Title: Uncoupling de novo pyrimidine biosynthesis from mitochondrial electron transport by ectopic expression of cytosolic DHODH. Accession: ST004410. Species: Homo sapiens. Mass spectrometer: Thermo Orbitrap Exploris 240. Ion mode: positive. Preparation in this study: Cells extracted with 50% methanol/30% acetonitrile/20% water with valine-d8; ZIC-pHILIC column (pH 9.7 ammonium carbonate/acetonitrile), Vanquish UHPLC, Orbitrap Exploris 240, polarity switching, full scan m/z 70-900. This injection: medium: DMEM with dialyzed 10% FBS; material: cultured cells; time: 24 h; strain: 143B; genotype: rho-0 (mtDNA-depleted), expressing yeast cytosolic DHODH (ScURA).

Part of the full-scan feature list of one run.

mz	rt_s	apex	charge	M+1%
162.022	465	1.7e5	-	-
226.180	465	1.4e5	-	-
366.006	465	1.3e5	-	-
220.133	465	1.3e5	-	-
176.971	465	1.0e5	-	-
217.107	465	9.5e4	-	-
373.197	465	9.3e4	-	-
258.105	465	7.1e4	-	-
364.011	466	2.9e5	-	-
146.980	466	2.7e5	-	-
671.095	466	1.7e5	-	-
298.097	466	1.6e5	-	-
325.113	466	9.7e4	-	-
230.150	466	6.7e4	-	-
519.179	467	9.8e5	1	26
360.150	467	6.3e5	1	19
133.061	467	2.5e5	-	-
68.353	467	2.4e5	-	-
869.687	467	2.2e5	-	-
276.155	467	1.9e5	-	-
134.045	467	1.4e5	-	-
130.159	467	1.3e5	-	-
768.123	467	1.3e5	-	-
215.094	467	1.3e5	-	-
323.102	467	1.1e5	-	-
396.332	467	9.0e4	-	-
172.060	468	1.0e6	1	14
122.081	468	4.3e5	-	-
798.241	468	2.3e5	-	-
659.139	468	1.9e5	-	-
290.080	468	1.4e5	-	-
212.088	468	1.2e5	-	-
72.044	468	9.3e4	-	-
551.124	468	8.5e4	-	-
244.166	469	8.7e5	-	-
613.159	469	4.7e5	-	-
869.764	469	1.9e5	-	-
352.055	469	1.4e5	-	-
235.129	469	1.3e5	-	-
282.155	469	8.6e4	-	-
